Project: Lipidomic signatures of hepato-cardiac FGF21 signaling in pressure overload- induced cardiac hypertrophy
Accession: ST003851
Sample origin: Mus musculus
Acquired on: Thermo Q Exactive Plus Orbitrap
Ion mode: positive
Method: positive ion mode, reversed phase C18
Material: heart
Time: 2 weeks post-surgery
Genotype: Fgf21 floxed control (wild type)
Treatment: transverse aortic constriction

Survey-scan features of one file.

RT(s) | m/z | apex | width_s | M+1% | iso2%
447 | 895.6156 | 1.1e5 | 11 | - | -
447 | 625.4804 | 9.9e4 | 12 | - | -
449 | 814.5701 | 1.2e6 | 11 | 52 | -
449 | 790.5211 | 9.0e5 | 10 | - | -
449 | 468.6630 | 3.4e5 | 12 | 101 | -
449 | 795.5687 | 2.8e5 | 8 | - | -
449 | 464.8302 | 2.1e5 | 16 | - | -
449 | 830.5467 | 1.7e5 | 22 | - | -
449 | 424.3626 | 1.1e5 | 15 | - | -
449 | 757.5577 | 9.8e4 | 13 | - | -
449 | 640.5875 | 9.2e4 | 7 | - | -
449 | 355.2832 | 8.8e4 | 54 | - | -
449 | 282.2784 | 7.4e4 | 13 | - | -
450 | 730.5410 | 8.0e5 | 8 | 48 | -
450 | 702.4918 | 6.8e5 | 12 | 96 | -
450 | 1486.0813 | 2.7e5 | 11 | 104 | 42
450 | 494.8808 | 2.3e5 | 10 | 56 | -
450 | 760.5289 | 2.2e5 | 7 | - | -
450 | 837.5722 | 1.8e5 | 8 | - | -
450 | 440.3573 | 1.6e5 | 39 | - | -
450 | 828.5494 | 1.1e5 | 12 | - | -
450 | 909.6690 | 1.0e5 | 8 | - | -
450 | 626.4879 | 9.4e4 | 6 | - | -
451 | 853.6408 | 6.0e5 | 10 | 58 | -
451 | 851.6445 | 4.0e5 | 10 | 28 | -
451 | 756.5899 | 1.9e5 | 21 | 65 | -
451 | 1403.9745 | 1.6e5 | 11 | 111 | 67
451 | 769.5942 | 1.4e5 | 7 | - | -
451 | 214.2274 | 1.0e5 | 18 | - | -
451 | 934.6365 | 9.8e4 | 5 | - | -
451 | 807.6334 | 9.2e4 | 8 | - | -
451 | 825.6167 | 9.1e4 | 5 | - | -
452 | 744.5545 | 1.5e6 | 10 | 44 | -
452 | 625.5187 | 1.2e6 | 9 | 45 | -
452 | 889.5796 | 1.2e6 | 10 | 52 | 15
452 | 906.5828 | 4.1e5 | 9 | 49 | -
452 | 867.6585 | 3.6e5 | 10 | 39 | -
452 | 334.3369 | 2.6e5 | 111 | - | -
452 | 653.5499 | 2.6e5 | 9 | 61 | -
452 | 700.5268 | 2.3e5 | 11 | 65 | -
452 | 868.6417 | 2.1e5 | 9 | - | -
452 | 889.5567 | 1.9e5 | 7 | - | -
452 | 704.5158 | 8.7e4 | 9 | - | -
452 | 195.1376 | 7.4e4 | 20 | - | -
454 | 777.5638 | 2.3e5 | 6 | - | -
454 | 153.1383 | 2.0e5 | 41 | - | -
454 | 226.1797 | 1.1e5 | 16 | - | -
454 | 763.5847 | 1.1e5 | 14 | - | -
454 | 327.0073 | 9.3e4 | 18 | - | -
454 | 182.1649 | 7.6e4 | 6 | - | -
454 | 183.0778 | 7.3e4 | 9 | - | -
455 | 224.1276 | 1.4e6 | 37 | - | -
455 | 1482.0494 | 1.3e6 | 7 | 92 | 53
455 | 738.5043 | 2.8e5 | 9 | - | -
455 | 850.5386 | 1.4e5 | 21 | 55 | -
455 | 372.2220 | 1.1e5 | 27 | - | -
455 | 286.3097 | 9.1e4 | 37 | - | -
455 | 425.4902 | 8.8e4 | 41 | - | -
455 | 556.4413 | 7.7e4 | 21 | - | -
457 | 604.5374 | 1.5e6 | 25 | - | -
457 | 813.6101 | 7.3e5 | 10 | - | -
457 | 866.6362 | 3.4e5 | 18 | 80 | -
457 | 747.6029 | 2.6e5 | 7 | - | -
457 | 1475.0837 | 2.4e5 | 11 | - | -
457 | 704.5604 | 2.1e5 | 20 | - | -
457 | 686.5115 | 2.0e5 | 7 | - | -
457 | 185.9831 | 1.0e5 | 37 | - | -
457 | 337.2728 | 8.8e4 | 11 | - | -
457 | 526.4306 | 8.7e4 | 19 | - | -
459 | 575.5026 | 1.0e6 | 9 | 37 | -
459 | 1432.0354 | 5.6e5 | 7 | 111 | 32
459 | 730.5066 | 2.5e5 | 14 | - | -
459 | 817.6418 | 1.9e5 | 8 | - | -
459 | 842.6046 | 1.6e5 | 8 | - | -
461 | 748.7508 | 1.9e5 | 9 | - | -
461 | 528.4100 | 1.6e5 | 31 | - | -
461 | 196.1329 | 9.2e4 | 16 | - | -
461 | 267.1583 | 9.2e4 | 14 | - | -
461 | 402.2842 | 9.0e4 | 43 | - | -
461 | 576.4709 | 8.8e4 | 10 | - | -
461 | 229.2270 | 8.6e4 | 48 | - | -
463 | 849.6461 | 1.7e6 | 11 | 44 | -
463 | 508.2815 | 1.7e6 | 12 | 31 | -
463 | 824.6270 | 4.0e5 | 12 | 51 | -
463 | 730.5202 | 3.7e5 | 12 | - | -
463 | 656.5238 | 3.5e5 | 10 | 55 | -
463 | 762.5405 | 3.0e5 | 14 | 65 | -
463 | 910.6303 | 2.0e5 | 15 | - | -
463 | 486.5026 | 1.6e5 | 67 | - | -
463 | 191.5584 | 1.5e5 | 7 | - | -
463 | 438.2972 | 1.3e5 | 12 | - | -
463 | 189.3664 | 1.2e5 | 7 | - | -
463 | 187.2532 | 1.2e5 | 5 | - | -
463 | 153.0907 | 1.0e5 | 39 | - | -
463 | 191.5567 | 8.8e4 | 9 | - | -
464 | 526.2922 | 1.8e6 | 12 | 35 | 5
464 | 364.2603 | 8.7e5 | 7 | 11 | -
464 | 1494.0884 | 6.2e5 | 9 | 74 | -
464 | 770.5689 | 3.1e5 | 15 | 76 | -
464 | 732.5159 | 2.8e5 | 10 | - | -
464 | 187.2557 | 2.8e5 | 7 | - | -
464 | 747.8540 | 2.1e5 | 11 | - | -
464 | 575.4790 | 1.4e5 | 18 | - | -
464 | 175.1227 | 1.3e5 | 39 | - | -
464 | 195.1012 | 1.0e5 | 13 | - | -
464 | 189.3647 | 9.6e4 | 7 | - | -
464 | 193.1220 | 8.2e4 | 38 | - | -
464 | 189.4895 | 7.9e4 | 7 | - | -
464 | 665.5502 | 7.3e4 | 11 | - | -
465 | 385.2728 | 6.4e5 | 12 | 31 | -
465 | 391.2834 | 2.6e5 | 27 | - | -
465 | 749.1978 | 2.0e5 | 13 | - | -
465 | 394.3520 | 1.0e5 | 34 | - | -
466 | 918.6045 | 4.1e5 | 10 | 52 | -
466 | 911.6336 | 1.6e5 | 9 | - | -
466 | 570.4569 | 1.4e5 | 8 | - | -
466 | 192.5201 | 9.1e4 | 7 | - | -
467 | 167.1540 | 1.8e6 | 41 | - | -
467 | 770.5085 | 1.5e6 | 16 | 52 | 12
467 | 843.5836 | 7.6e5 | 14 | 50 | -
467 | 641.5505 | 6.5e5 | 10 | 55 | -
467 | 346.3096 | 1.5e5 | 35 | - | -
467 | 731.5200 | 1.4e5 | 8 | - | -
467 | 389.3963 | 1.3e5 | 57 | - | -
467 | 846.5793 | 1.1e5 | 14 | - | -
467 | 341.3042 | 9.0e4 | 30 | - | -
468 | 860.6149 | 1.8e6 | 14 | 49 | 14
468 | 627.5342 | 7.0e5 | 14 | 58 | -
468 | 826.5554 | 4.5e5 | 15 | 41 | -
468 | 802.5731 | 2.4e5 | 15 | - | -
468 | 717.5625 | 2.4e5 | 15 | - | -
468 | 860.5947 | 2.3e5 | 8 | - | -
468 | 338.3408 | 2.3e5 | 67 | - | -
468 | 913.6619 | 1.7e5 | 12 | - | -
468 | 816.5501 | 1.7e5 | 6 | - | -
468 | 228.1953 | 1.4e5 | 47 | - | -
468 | 526.4304 | 1.3e5 | 12 | - | -
468 | 885.6324 | 1.1e5 | 16 | - | -
468 | 179.1063 | 9.6e4 | 30 | - | -
468 | 168.1016 | 7.4e4 | 29 | - | -
470 | 1490.0550 | 1.6e6 | 10 | 86 | 40
470 | 637.4865 | 1.5e5 | 12 | - | -
470 | 712.5281 | 1.2e5 | 10 | - | -
470 | 638.4916 | 1.1e5 | 10 | - | -
471 | 637.5188 | 4.9e5 | 10 | 50 | -
471 | 800.5191 | 3.1e5 | 8 | 54 | -
471 | 865.6421 | 2.8e5 | 10 | - | -
471 | 195.1224 | 2.0e5 | 28 | - | -
471 | 415.2107 | 1.7e5 | 30 | - | -
471 | 871.6155 | 1.7e5 | 14 | - | -
471 | 327.0072 | 1.0e5 | 14 | - | -
471 | 330.3359 | 9.1e4 | 27 | - | -
471 | 515.5373 | 7.4e4 | 20 | - | -
473 | 601.5181 | 6.0e5 | 10 | 48 | -
473 | 1484.0650 | 4.6e5 | 9 | 95 | 47
473 | 801.0788 | 3.4e5 | 10 | 86 | -
473 | 240.2428 | 1.9e5 | 35 | - | -
473 | 843.6568 | 1.3e5 | 10 | - | -
473 | 519.7134 | 1.2e5 | 12 | - | -
473 | 601.4944 | 1.2e5 | 8 | - | -
473 | 807.6345 | 1.1e5 | 10 | - | -
473 | 208.1328 | 9.7e4 | 30 | - | -
473 | 284.3304 | 8.8e4 | 29 | - | -
473 | 729.5913 | 8.7e4 | 11 | - | -
473 | 176.1278 | 8.5e4 | 30 | - | -
473 | 211.1325 | 8.0e4 | 32 | - | -
473 | 623.5031 | 7.6e4 | 15 | - | -
473 | 205.0855 | 7.4e4 | 12 | - | -
475 | 854.6361 | 5.3e5 | 14 | 46 | 21
475 | 534.3887 | 2.8e5 | 9 | 73 | -
475 | 390.2757 | 2.1e5 | 12 | - | -
475 | 829.6399 | 2.0e5 | 12 | - | -
475 | 210.1961 | 1.5e5 | 67 | - | -
475 | 788.5581 | 1.4e5 | 10 | - | -
475 | 172.1886 | 1.3e5 | 36 | - | -
475 | 226.1796 | 1.1e5 | 30 | - | -
475 | 653.5496 | 1.1e5 | 9 | - | -
475 | 817.6233 | 1.0e5 | 27 | - | -
475 | 302.3046 | 1.0e5 | 30 | - | -
475 | 227.1273 | 9.9e4 | 31 | - | -
477 | 861.6463 | 1.4e6 | 11 | 51 | 19
477 | 838.5584 | 1.2e6 | 21 | 49 | -
477 | 633.5234 | 1.2e6 | 11 | 42 | 9
477 | 835.5855 | 8.7e5 | 14 | - | -
477 | 777.5354 | 7.0e5 | 8 | - | -
477 | 875.6621 | 6.9e5 | 11 | 58 | 20
477 | 630.5083 | 2.4e5 | 9 | - | -
477 | 812.4971 | 1.7e5 | 11 | - | -
477 | 862.6286 | 1.5e5 | 7 | - | -
477 | 756.5335 | 1.5e5 | 15 | - | -
477 | 756.5169 | 1.4e5 | 13 | - | -
477 | 756.5904 | 1.4e5 | 21 | - | -
477 | 193.7603 | 1.1e5 | 7 | - | -
477 | 741.5277 | 1.0e5 | 10 | - | -
477 | 839.5420 | 1.0e5 | 15 | - | -
477 | 269.2105 | 9.8e4 | 32 | - | -
477 | 369.4276 | 8.3e4 | 30 | - | -
477 | 358.3672 | 8.1e4 | 28 | - | -
478 | 814.5573 | 1.2e6 | 20 | 53 | 12
478 | 736.5280 | 3.7e5 | 14 | 56 | -
